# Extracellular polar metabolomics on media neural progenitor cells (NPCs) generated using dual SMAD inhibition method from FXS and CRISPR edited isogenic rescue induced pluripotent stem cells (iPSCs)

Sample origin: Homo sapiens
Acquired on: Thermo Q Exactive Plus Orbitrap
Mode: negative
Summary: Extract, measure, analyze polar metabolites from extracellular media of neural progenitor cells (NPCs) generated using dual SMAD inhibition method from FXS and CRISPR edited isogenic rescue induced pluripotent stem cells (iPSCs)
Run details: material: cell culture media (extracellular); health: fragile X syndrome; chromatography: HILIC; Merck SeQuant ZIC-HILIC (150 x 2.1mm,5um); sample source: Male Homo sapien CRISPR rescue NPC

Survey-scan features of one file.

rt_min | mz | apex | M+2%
10.90 | 156.926 | 1.8e5 | -
10.90 | 236.883 | 1.7e5 | -
10.90 | 133.996 | 1.4e5 | -
10.90 | 136.939 | 1.3e5 | -
10.90 | 154.086 | 1.1e5 | -
10.90 | 152.916 | 9.4e4 | -
10.90 | 330.842 | 8.8e4 | -
10.90 | 121.032 | 7.5e4 | -
10.90 | 165.055 | 7.3e4 | -
10.92 | 134.041 | 3.6e5 | -
10.92 | 218.905 | 8.6e4 | -
10.92 | 207.077 | 8.3e4 | -
10.95 | 96.964 | 1.3e5 | -
10.95 | 312.894 | 1.2e5 | -
10.95 | 166.017 | 1.1e5 | -
10.95 | 190.050 | 9.8e4 | -
10.95 | 134.056 | 8.9e4 | -
10.97 | 348.903 | 7.3e5 | 15
10.97 | 253.914 | 7.0e5 | -
10.97 | 271.925 | 1.3e5 | -
10.97 | 94.971 | 9.9e4 | -
10.97 | 131.038 | 9.1e4 | -
10.99 | 134.035 | 4.0e5 | -
10.99 | 134.041 | 3.7e5 | -
10.99 | 426.880 | 1.7e5 | -
10.99 | 94.976 | 1.5e5 | -
10.99 | 248.080 | 1.4e5 | -
10.99 | 76.003 | 9.2e4 | -
10.99 | 122.043 | 7.9e4 | -
10.99 | 156.029 | 7.4e4 | -
11.00 | 340.931 | 7.8e4 | -
11.02 | 325.184 | 7.3e5 | -
11.02 | 388.892 | 4.1e5 | 11
11.02 | 297.153 | 3.3e5 | 5
11.02 | 139.006 | 2.8e5 | -
11.02 | 336.899 | 1.3e5 | 11
11.02 | 135.011 | 1.2e5 | -
11.02 | 190.017 | 1.2e5 | -
11.02 | 170.045 | 1.1e5 | -
11.02 | 499.150 | 1.1e5 | -
11.02 | 109.941 | 1.0e5 | -
11.02 | 161.037 | 1.0e5 | -
11.02 | 562.857 | 5.4e5 | 25
11.02 | 339.200 | 3.3e5 | -
11.02 | 466.869 | 3.3e5 | 16
11.02 | 544.847 | 1.8e5 | 28
11.02 | 640.835 | 1.5e5 | 26
11.02 | 411.090 | 1.3e5 | -
11.02 | 485.134 | 1.2e5 | -
11.04 | 210.931 | 3.2e5 | -
11.04 | 134.096 | 1.2e5 | -
11.07 | 91.029 | 6.1e5 | -
11.07 | 171.067 | 5.7e5 | -
11.07 | 144.056 | 2.6e5 | -
11.07 | 119.024 | 1.6e5 | -
11.07 | 204.088 | 1.3e5 | -
11.07 | 164.046 | 1.2e5 | -
11.07 | 178.061 | 1.2e5 | -
11.07 | 146.024 | 1.1e5 | -
11.07 | 185.046 | 1.1e5 | -
11.07 | 134.071 | 1.1e5 | -
11.07 | 209.934 | 1.0e5 | -
11.07 | 185.082 | 1.0e5 | -
11.07 | 134.056 | 9.7e4 | -
11.07 | 203.056 | 9.7e4 | -
11.07 | 223.073 | 9.4e4 | -
11.07 | 132.019 | 8.5e4 | -
11.07 | 138.030 | 8.4e4 | -
11.07 | 153.066 | 8.4e4 | -
11.07 | 176.046 | 8.4e4 | -
11.07 | 164.082 | 8.0e4 | -
11.07 | 165.077 | 7.5e4 | -
11.09 | 162.077 | 1.1e5 | -
11.09 | 96.055 | 1.0e5 | -
11.09 | 177.066 | 1.0e5 | -
11.09 | 185.111 | 7.6e4 | -
11.11 | 193.050 | 8.3e4 | -
11.11 | 162.041 | 8.1e4 | -
11.11 | 192.066 | 8.0e4 | -
11.14 | 288.909 | 1.8e5 | -
11.16 | 134.041 | 4.1e5 | -
11.16 | 131.038 | 9.3e4 | -
11.16 | 371.869 | 8.9e4 | -
11.16 | 183.077 | 7.8e4 | -
11.21 | 74.992 | 3.2e5 | -
11.21 | 157.030 | 8.6e4 | -
11.21 | 143.070 | 8.5e4 | -
11.21 | 134.972 | 8.4e4 | -
11.21 | 161.039 | 8.0e4 | -
11.23 | 91.029 | 7.2e5 | -
11.26 | 94.992 | 5.5e5 | -
11.26 | 370.869 | 3.0e5 | -
11.26 | 194.939 | 2.4e5 | -
11.26 | 94.976 | 1.6e5 | -
11.26 | 134.096 | 1.3e5 | -
11.26 | 133.059 | 1.2e5 | -
11.26 | 153.066 | 1.1e5 | -
11.26 | 158.035 | 9.6e4 | -
11.26 | 156.951 | 9.4e4 | -
11.26 | 178.072 | 7.6e4 | -
11.26 | 207.077 | 7.5e4 | -
11.26 | 352.858 | 7.3e4 | -
11.28 | 286.912 | 3.8e5 | -
11.28 | 294.888 | 2.3e5 | -
11.28 | 312.899 | 1.6e5 | -
11.28 | 364.889 | 9.4e4 | -
11.28 | 161.051 | 8.8e4 | -
11.28 | 372.866 | 7.3e4 | -
11.28 | 166.017 | 7.3e4 | -
11.30 | 134.035 | 6.2e5 | -
11.30 | 149.071 | 9.9e4 | -
11.30 | 205.050 | 9.4e4 | -
11.30 | 162.055 | 8.6e4 | -
11.30 | 130.929 | 8.1e4 | -
11.33 | 91.029 | 7.4e5 | -
11.33 | 159.067 | 5.6e5 | -
11.33 | 162.066 | 4.2e5 | -
11.33 | 189.077 | 3.2e5 | -
11.33 | 160.051 | 3.1e5 | -
11.33 | 172.062 | 3.1e5 | -
11.33 | 293.891 | 3.0e5 | -
11.33 | 311.902 | 2.6e5 | 6
11.33 | 108.055 | 1.6e5 | -
11.33 | 146.054 | 1.4e5 | -
11.33 | 132.019 | 1.2e5 | -
11.33 | 172.949 | 1.1e5 | -
11.33 | 232.084 | 1.1e5 | -
11.33 | 94.003 | 1.0e5 | -
11.33 | 110.043 | 9.8e4 | -
11.33 | 176.046 | 9.7e4 | -
11.33 | 153.030 | 8.4e4 | -
11.33 | 156.066 | 7.5e4 | -
11.33 | 227.068 | 7.4e4 | -
11.35 | 234.921 | 4.2e5 | -
11.35 | 181.061 | 9.8e4 | -
11.35 | 208.061 | 9.5e4 | -
11.35 | 156.029 | 7.7e4 | -
11.38 | 134.041 | 3.8e5 | -
11.38 | 135.029 | 2.4e5 | -
11.38 | 94.976 | 1.4e5 | -
11.38 | 134.959 | 1.0e5 | -
11.38 | 139.003 | 9.3e4 | -
11.38 | 234.933 | 9.0e4 | -
11.38 | 197.092 | 8.6e4 | -
11.40 | 150.030 | 1.8e5 | -
11.40 | 191.057 | 1.5e5 | -
11.40 | 96.055 | 1.4e5 | -
11.40 | 203.093 | 1.2e5 | -
11.40 | 154.965 | 7.6e4 | -
11.40 | 155.045 | 7.4e4 | -
11.40 | 252.930 | 7.3e4 | -
11.42 | 233.924 | 5.8e5 | -
11.42 | 74.992 | 2.9e5 | -
11.42 | 195.077 | 9.2e4 | -
11.42 | 207.077 | 9.0e4 | -
11.45 | 195.050 | 8.3e4 | -
11.45 | 127.002 | 7.8e4 | -
11.45 | 179.082 | 7.5e4 | -
11.47 | 134.035 | 6.7e5 | -
11.47 | 131.081 | 3.1e5 | -
11.47 | 134.071 | 1.5e5 | -
11.47 | 212.937 | 8.1e4 | -
11.50 | 136.050 | 7.5e5 | -
11.50 | 107.024 | 5.4e5 | -
11.50 | 124.050 | 4.5e5 | -
11.50 | 187.062 | 3.1e5 | -
11.50 | 177.077 | 2.7e5 | -
11.50 | 133.040 | 2.4e5 | -
11.50 | 135.029 | 2.4e5 | -
11.50 | 116.024 | 2.2e5 | -
11.50 | 164.046 | 2.0e5 | -
11.50 | 94.003 | 1.9e5 | -
11.50 | 123.019 | 1.7e5 | -
11.50 | 120.019 | 1.7e5 | -
11.50 | 200.093 | 1.4e5 | -
11.50 | 135.066 | 1.4e5 | -
11.50 | 119.060 | 1.3e5 | -
11.50 | 146.054 | 1.3e5 | -
11.50 | 162.077 | 1.2e5 | -
11.50 | 110.043 | 1.2e5 | -
11.50 | 140.045 | 1.2e5 | -
11.50 | 149.035 | 1.2e5 | -
11.50 | 164.082 | 1.1e5 | -
11.50 | 165.077 | 1.1e5 | -
11.50 | 203.056 | 1.0e5 | -
11.50 | 109.003 | 9.7e4 | -
11.50 | 185.045 | 9.5e4 | -
11.50 | 176.082 | 9.4e4 | -
11.50 | 134.031 | 8.5e4 | -
11.50 | 182.046 | 7.5e4 | -
11.54 | 94.976 | 1.3e5 | -
11.54 | 161.035 | 8.1e4 | -
11.54 | 197.092 | 7.7e4 | -
11.57 | 134.096 | 1.2e5 | -
11.57 | 134.056 | 9.6e4 | -
11.57 | 193.035 | 9.3e4 | -
11.57 | 152.970 | 7.7e4 | -
11.57 | 162.959 | 7.4e4 | -
11.59 | 172.964 | 1.2e5 | -
11.59 | 161.051 | 8.3e4 | -
11.59 | 204.066 | 8.1e4 | -
11.59 | 133.045 | 8.1e4 | -
11.59 | 124.006 | 8.1e4 | -
11.62 | 134.041 | 3.2e5 | -
11.62 | 172.949 | 1.1e5 | -
11.62 | 133.059 | 8.5e4 | -
11.62 | 164.082 | 8.4e4 | -
11.64 | 134.035 | 3.4e5 | -
11.64 | 175.953 | 7.6e4 | -
11.66 | 74.992 | 2.6e5 | -
11.66 | 209.934 | 7.3e4 | -
11.69 | 134.041 | 3.1e5 | -
11.69 | 134.060 | 9.3e4 | -
11.71 | 134.041 | 3.2e5 | -
11.71 | 161.052 | 7.6e4 | -
11.74 | 134.095 | 1.1e5 | -
11.74 | 161.038 | 8.7e4 | -
11.76 | 94.976 | 1.2e5 | -
11.76 | 172.950 | 1.1e5 | -
11.78 | 135.030 | 1.6e5 | -
11.78 | 176.046 | 8.9e4 | -
11.78 | 162.030 | 7.3e4 | -
11.81 | 192.066 | 8.2e4 | -
11.81 | 193.050 | 7.7e4 | -
11.81 | 94.971 | 7.4e4 | -
11.83 | 240.871 | 5.8e5 | -
11.83 | 134.041 | 3.4e5 | -
11.83 | 234.872 | 3.2e5 | -
11.83 | 74.992 | 2.8e5 | -
11.83 | 95.012 | 2.0e5 | -
11.83 | 318.848 | 1.9e5 | -
11.83 | 316.848 | 1.3e5 | -
11.83 | 172.950 | 1.2e5 | -
11.83 | 312.850 | 1.2e5 | -
11.84 | 237.871 | 3.5e5 | -
11.84 | 242.873 | 2.1e5 | -
11.84 | 239.871 | 2.1e5 | -
11.84 | 315.849 | 1.2e5 | -
11.86 | 238.870 | 3.8e5 | -
11.86 | 236.870 | 1.9e5 | -
11.86 | 94.976 | 1.3e5 | -
11.86 | 314.848 | 8.7e4 | -
11.88 | 134.036 | 5.2e5 | -
11.88 | 146.054 | 8.0e4 | -
11.93 | 172.964 | 1.0e5 | -
11.95 | 134.052 | 2.8e5 | -
11.95 | 135.029 | 1.9e5 | -
11.95 | 165.077 | 8.5e4 | -
11.95 | 182.046 | 8.0e4 | -
11.98 | 134.041 | 3.3e5 | -
12.00 | 204.066 | 7.9e4 | -
12.05 | 133.051 | 7.7e5 | -
12.05 | 134.036 | 6.0e5 | -
12.05 | 134.096 | 1.3e5 | -
12.05 | 191.057 | 1.2e5 | -
12.05 | 172.949 | 1.1e5 | -
12.05 | 134.071 | 1.0e5 | -
12.05 | 110.043 | 8.9e4 | -
12.05 | 146.054 | 8.7e4 | -
12.05 | 149.035 | 8.4e4 | -
12.05 | 76.003 | 8.4e4 | -
12.05 | 134.061 | 7.8e4 | -
12.05 | 158.035 | 7.7e4 | -
12.05 | 190.050 | 7.4e4 | -
12.07 | 134.051 | 3.4e5 | -
12.07 | 162.030 | 7.5e4 | -
12.10 | 134.050 | 2.8e5 | -
12.10 | 162.055 | 7.4e4 | -
12.12 | 94.983 | 1.1e5 | -
12.12 | 124.006 | 9.5e4 | -
12.14 | 134.041 | 3.1e5 | -
12.17 | 133.050 | 6.7e5 | -
12.17 | 135.030 | 1.9e5 | -
12.17 | 134.053 | 1.1e5 | -
12.17 | 140.045 | 9.4e4 | -
12.17 | 205.073 | 9.0e4 | -
12.17 | 132.019 | 8.1e4 | -
12.17 | 135.066 | 7.4e4 | -
12.19 | 392.864 | 1.3e5 | -
12.26 | 88.969 | 6.1e5 | -
12.26 | 135.030 | 1.9e5 | -
12.26 | 133.996 | 1.4e5 | -
12.29 | 134.036 | 5.8e5 | -
12.29 | 136.047 | 7.3e4 | -
12.34 | 134.041 | 2.9e5 | -
12.34 | 94.971 | 8.1e4 | -
12.36 | 155.946 | 6.9e5 | -
12.36 | 156.056 | 1.6e5 | -
12.36 | 212.093 | 1.3e5 | -
12.36 | 167.057 | 7.6e4 | -
12.38 | 136.050 | 7.3e5 | -
12.38 | 157.051 | 7.1e5 | -
12.38 | 120.056 | 6.9e5 | -
12.38 | 130.040 | 6.6e5 | -
12.38 | 171.067 | 6.4e5 | -
12.38 | 90.008 | 6.0e5 | -
12.38 | 159.067 | 5.7e5 | -
12.38 | 105.045 | 5.5e5 | -
12.38 | 108.019 | 5.3e5 | -
12.38 | 175.062 | 4.9e5 | -
12.38 | 150.066 | 4.5e5 | -
12.38 | 147.067 | 4.4e5 | -
12.38 | 82.040 | 4.4e5 | -
12.38 | 93.008 | 4.3e5 | -
12.38 | 124.050 | 4.3e5 | -
12.38 | 110.035 | 4.1e5 | -
12.38 | 162.066 | 4.0e5 | -
12.38 | 149.045 | 3.7e5 | -
12.38 | 189.077 | 3.6e5 | -
12.38 | 202.073 | 3.5e5 | -
12.38 | 119.024 | 3.4e5 | -
12.38 | 172.062 | 3.4e5 | -
12.38 | 177.077 | 3.1e5 | -
12.38 | 173.046 | 2.9e5 | -
12.38 | 146.071 | 2.7e5 | -
12.38 | 144.056 | 2.6e5 | -
12.38 | 146.035 | 2.6e5 | -
12.38 | 133.040 | 2.6e5 | -
12.38 | 116.024 | 2.2e5 | -
12.38 | 94.003 | 2.2e5 | -
12.38 | 123.019 | 2.1e5 | -
12.38 | 150.030 | 2.1e5 | -
12.38 | 138.066 | 2.0e5 | -
12.38 | 173.082 | 2.0e5 | -
12.38 | 164.045 | 2.0e5 | -
12.38 | 158.046 | 2.0e5 | -
12.38 | 201.077 | 1.9e5 | -
12.38 | 108.055 | 1.7e5 | -
12.38 | 174.066 | 1.6e5 | -
12.38 | 166.061 | 1.6e5 | -
12.38 | 134.071 | 1.5e5 | -
12.38 | 178.061 | 1.4e5 | -
12.38 | 183.067 | 1.4e5 | -
12.38 | 162.078 | 1.4e5 | -
12.38 | 176.046 | 1.4e5 | -
12.38 | 185.082 | 1.4e5 | -
12.38 | 200.093 | 1.4e5 | -
12.38 | 135.066 | 1.3e5 | -
12.38 | 151.062 | 1.3e5 | -
12.38 | 140.045 | 1.3e5 | -
12.38 | 211.073 | 1.3e5 | -
12.38 | 96.055 | 1.2e5 | -
12.38 | 203.093 | 1.2e5 | -
12.38 | 158.035 | 1.2e5 | -
12.38 | 126.018 | 1.2e5 | -
12.38 | 205.072 | 1.2e5 | -
12.38 | 203.056 | 1.1e5 | -
12.38 | 172.965 | 1.1e5 | -
12.38 | 165.077 | 1.1e5 | -
12.38 | 98.035 | 1.1e5 | -
12.38 | 162.030 | 1.1e5 | -
12.38 | 172.051 | 1.0e5 | -
12.38 | 191.093 | 1.0e5 | -
12.38 | 185.046 | 1.0e5 | -
12.38 | 110.043 | 1.0e5 | -
12.38 | 142.040 | 1.0e5 | -
12.38 | 177.041 | 9.7e4 | -
12.38 | 217.073 | 9.3e4 | -
12.38 | 176.082 | 8.7e4 | -
12.38 | 153.030 | 8.5e4 | -
12.38 | 117.045 | 8.4e4 | -
12.38 | 93.045 | 8.4e4 | -
12.38 | 100.003 | 8.2e4 | -
12.38 | 182.046 | 8.1e4 | -
12.38 | 207.051 | 8.1e4 | -
12.38 | 164.057 | 7.9e4 | -
12.38 | 141.029 | 7.8e4 | -
12.38 | 144.019 | 7.4e4 | -
12.38 | 180.077 | 7.3e4 | -
12.41 | 186.078 | 4.9e5 | -
12.41 | 120.019 | 2.3e5 | -
12.41 | 188.057 | 2.3e5 | -
12.41 | 152.045 | 2.1e5 | -
12.41 | 135.029 | 2.0e5 | -
12.41 | 138.030 | 1.9e5 | -
12.41 | 161.082 | 1.7e5 | -
12.41 | 200.057 | 1.4e5 | -
12.41 | 204.088 | 1.4e5 | -
12.41 | 89.013 | 1.4e5 | -
12.41 | 164.082 | 1.4e5 | -
12.41 | 149.035 | 1.3e5 | -
12.41 | 119.060 | 1.3e5 | -
12.41 | 135.019 | 1.1e5 | -
12.41 | 79.029 | 1.1e5 | -
12.41 | 199.073 | 1.1e5 | -
12.41 | 170.045 | 9.6e4 | -
12.41 | 213.078 | 9.4e4 | -
12.41 | 155.045 | 8.8e4 | -
12.41 | 144.029 | 8.6e4 | -
12.41 | 109.003 | 8.4e4 | -
12.46 | 74.992 | 2.7e5 | -
12.46 | 135.030 | 1.4e5 | -
12.46 | 172.949 | 1.4e5 | -
12.46 | 139.003 | 8.4e4 | -
12.46 | 161.038 | 8.3e4 | -
12.48 | 134.041 | 3.9e5 | -
12.48 | 134.041 | 3.4e5 | -
12.48 | 134.054 | 1.8e5 | -
12.48 | 397.041 | 1.3e5 | -
12.50 | 203.088 | 1.2e5 | -
